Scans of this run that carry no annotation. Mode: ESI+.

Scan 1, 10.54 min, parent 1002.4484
++++, above 50% of base peak at m/z 1002.454.
+++, 20-50% at m/z 102.129,627.539,681.580,985.807.
++, 5-20% at m/z 88.111,133.102,603.543,627.517,629.536,629.565,653.532,653.566,655.554,656.581,677.517,679.578,701.522,729.569,914.875,920.298,985.858.

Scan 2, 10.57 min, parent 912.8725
++++, above 50% of base peak at m/z 632.634,894.866.
+++, 20-50% at m/z 264.269,565.520,591.531,615.531,630.621,830.731,895.774.
++, 5-20% at m/z 287.240,589.519,593.547,599.505,601.512,611.508,613.518,614.619,625.522,627.534,639.536.
+, below 5% at m/z 262.255,269.227.

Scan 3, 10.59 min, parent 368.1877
++++, above 50% of base peak at m/z 88.113.
+++, 20-50% at m/z 89.116.
++, 5-20% at m/z 90.117,159.118,199.962,259.247,351.241.
+, below 5% at m/z 108.084,145.106,193.198.

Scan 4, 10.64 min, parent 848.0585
++++, above 50% of base peak at m/z 548.472,549.488,550.495,574.494,575.502,576.503.
+++, 20-50% at m/z 551.513,552.510,573.500,577.509,602.523,812.743,830.738,830.834.
++, 5-20% at m/z 547.454,547.480,565.544,575.523,578.522,601.511,601.534,760.586.

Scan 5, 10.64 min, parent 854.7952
++++, above 50% of base peak at m/z 854.797.
++, 5-20% at m/z 552.500,553.503,554.511,555.515,578.523,579.527,580.527,581.533.
+, below 5% at m/z 551.501,577.518,608.568,609.565,837.762.

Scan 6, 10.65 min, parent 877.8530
++++, above 50% of base peak at m/z 577.517,578.520,603.533,604.537.
+++, 20-50% at m/z 575.503,576.506,579.533,580.535.
++, 5-20% at m/z 265.253,606.549,860.778,875.006.
+, below 5% at m/z 239.237,266.257,313.274,339.290,605.555,842.766.

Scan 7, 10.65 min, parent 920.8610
++++, above 50% of base peak at m/z 920.857.
++, 5-20% at m/z 88.113.
+, below 5% at m/z 59.062,575.502,576.512,577.520,578.521,579.525,580.538,603.534,604.536,621.555,842.771,860.766,860.797,902.884,917.935.

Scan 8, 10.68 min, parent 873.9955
++++, above 50% of base peak at m/z 575.502,576.504,600.505,856.740.
+++, 20-50% at m/z 574.483,599.503.
++, 5-20% at m/z 263.243,369.351,552.520,573.493,576.546,577.523,578.512,591.538,601.512,602.521,603.536,786.599,856.846.
+, below 5% at m/z 577.502,591.521,591.553.

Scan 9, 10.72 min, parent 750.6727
++++, above 50% of base peak at m/z 750.675.
+++, 20-50% at m/z 102.091.
++, 5-20% at m/z 88.114,102.128,369.353,733.525.
+, below 5% at m/z 60.044,60.049,175.144,361.285,371.346.

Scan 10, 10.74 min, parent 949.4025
++++, above 50% of base peak at m/z 949.401.
+++, 20-50% at m/z 644.937.
++, 5-20% at m/z 612.871,613.889,645.957.
+, below 5% at m/z 102.128,301.143,599.539,601.537,603.521,603.546,605.551,612.897,627.535,627.588,629.537,629.559,631.556,631.584,643.926,655.568,928.870.

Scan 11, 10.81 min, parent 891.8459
++++, above 50% of base peak at m/z 591.533,592.535,604.538.
+++, 20-50% at m/z 578.521,590.521,603.533,618.551.
++, 5-20% at m/z 577.517,589.518,593.552,594.554,606.553,617.552,874.792.
+, below 5% at m/z 576.509,605.552,620.573.

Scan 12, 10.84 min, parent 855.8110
++++, above 50% of base peak at m/z 855.808.
+++, 20-50% at m/z 581.537,582.541.
++, 5-20% at m/z 552.508,553.510,554.515,580.537.
+, below 5% at m/z 551.504,577.521,579.537,580.685,607.560,609.589,610.583,853.060.

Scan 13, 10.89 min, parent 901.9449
++++, above 50% of base peak at m/z 602.518,604.537.
+++, 20-50% at m/z 601.522,603.532,884.785.
++, 5-20% at m/z 599.490,600.504,602.632,605.542.
+, below 5% at m/z 339.289,577.502,577.521,578.518,579.535,580.529,603.563,786.602,866.754,866.810,898.921.

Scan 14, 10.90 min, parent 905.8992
++++, above 50% of base peak at m/z 603.534,604.537,605.549,606.552.
+++, 20-50% at m/z 608.569.
++, 5-20% at m/z 576.507,578.520,607.566,631.566,632.569,888.809.
+, below 5% at m/z 265.253,575.502,577.517,902.946.

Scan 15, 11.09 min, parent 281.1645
++++, above 50% of base peak at m/z 149.023,150.026,151.028.
+++, 20-50% at m/z 281.166.
++, 5-20% at m/z 206.088,207.091.
+, below 5% at m/z 121.029,122.030,123.032,205.085.

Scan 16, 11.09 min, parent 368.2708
++++, above 50% of base peak at m/z 88.112,89.115.
++, 5-20% at m/z 90.118,351.238.
+, below 5% at m/z 102.128,199.969,243.203,323.312.

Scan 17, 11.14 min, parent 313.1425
++++, above 50% of base peak at m/z 91.055,149.023.
+++, 20-50% at m/z 205.085,313.145.
++, 5-20% at m/z 119.084,121.025,239.069,281.250,296.200.
+, below 5% at m/z 83.085,105.032,107.089,123.085,133.105,159.113,212.127,222.116,226.980,253.221,269.044,277.214,296.180.

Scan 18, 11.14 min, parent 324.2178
++++, above 50% of base peak at m/z 149.022,324.217.
+++, 20-50% at m/z 205.085,279.159.
+, below 5% at m/z 88.116,113.063,279.189,307.256.

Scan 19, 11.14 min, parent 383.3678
++++, above 50% of base peak at m/z 383.366.
+++, 20-50% at m/z 301.140.
+, below 5% at m/z 81.072,107.084,109.101,119.087,133.099,135.119,147.116,149.132,161.131,175.144,189.163,215.177,217.195,229.194,243.211,257.225,259.241,273.260,301.288,313.294.

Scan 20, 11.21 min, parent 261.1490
++++, above 50% of base peak at m/z 98.979,158.998,201.055.
+++, 20-50% at m/z 95.091,99.981,140.001,142.033,158.013,160.039,242.968.
++, 5-20% at m/z 141.034,243.113.

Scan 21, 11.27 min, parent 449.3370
++++, above 50% of base peak at m/z 449.338.
+++, 20-50% at m/z 59.063.
+, below 5% at m/z 171.144,367.245,367.263.

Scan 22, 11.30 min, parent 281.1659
++++, above 50% of base peak at m/z 149.023,150.026,151.028.
+++, 20-50% at m/z 281.163.
++, 5-20% at m/z 206.088,207.089.
+, below 5% at m/z 121.028,122.032,123.034,205.080.

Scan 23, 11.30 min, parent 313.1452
++++, above 50% of base peak at m/z 91.055,149.022,313.145.
+++, 20-50% at m/z 205.086.
++, 5-20% at m/z 57.068,121.027,239.064,269.043.
+, below 5% at m/z 88.110,105.029,149.136,171.097,245.226,296.175,296.197.

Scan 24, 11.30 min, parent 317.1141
++++, above 50% of base peak at m/z 317.116.
+, below 5% at m/z 80.950,88.114,102.092,122.066,256.970,282.248,300.293.

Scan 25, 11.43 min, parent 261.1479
++++, above 50% of base peak at m/z 98.976,140.006,160.035.
+++, 20-50% at m/z 99.980,141.006,200.913,201.062,226.158,242.971,243.150.
++, 5-20% at m/z 88.114,99.987,114.059,118.972,124.121,140.981,158.007,159.030,159.996,170.117,219.969,244.167.

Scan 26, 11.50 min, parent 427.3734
++++, above 50% of base peak at m/z 185.116,383.183,427.377.
+++, 20-50% at m/z 105.027,344.983.
++, 5-20% at m/z 88.114,139.112,149.019,262.977,301.134,315.255,323.004,341.128,367.026,369.360,386.384.
+, below 5% at m/z 165.090,237.914,297.239,368.949,382.301,410.303.

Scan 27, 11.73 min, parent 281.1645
++++, above 50% of base peak at m/z 149.023,150.026,151.028.
+++, 20-50% at m/z 281.165.
++, 5-20% at m/z 206.089,207.091.
+, below 5% at m/z 121.029,122.031,123.032,205.086.

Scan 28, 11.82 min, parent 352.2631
++++, above 50% of base peak at m/z 74.098.
+, below 5% at m/z 279.095.

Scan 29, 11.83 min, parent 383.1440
++++, above 50% of base peak at m/z 301.140.
++, 5-20% at m/z 383.143.

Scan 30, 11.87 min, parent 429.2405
++++, above 50% of base peak at m/z 429.241.
+++, 20-50% at m/z 165.090.
++, 5-20% at m/z 163.111,177.091,191.106,205.121,219.138,371.160.
+, below 5% at m/z 88.114,137.096,149.097,175.109,179.105,187.112,189.125,201.126,215.142,233.150,275.198,401.336,401.353,411.362.

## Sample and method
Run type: pooled QC
Method: positive mode QTOF
Project: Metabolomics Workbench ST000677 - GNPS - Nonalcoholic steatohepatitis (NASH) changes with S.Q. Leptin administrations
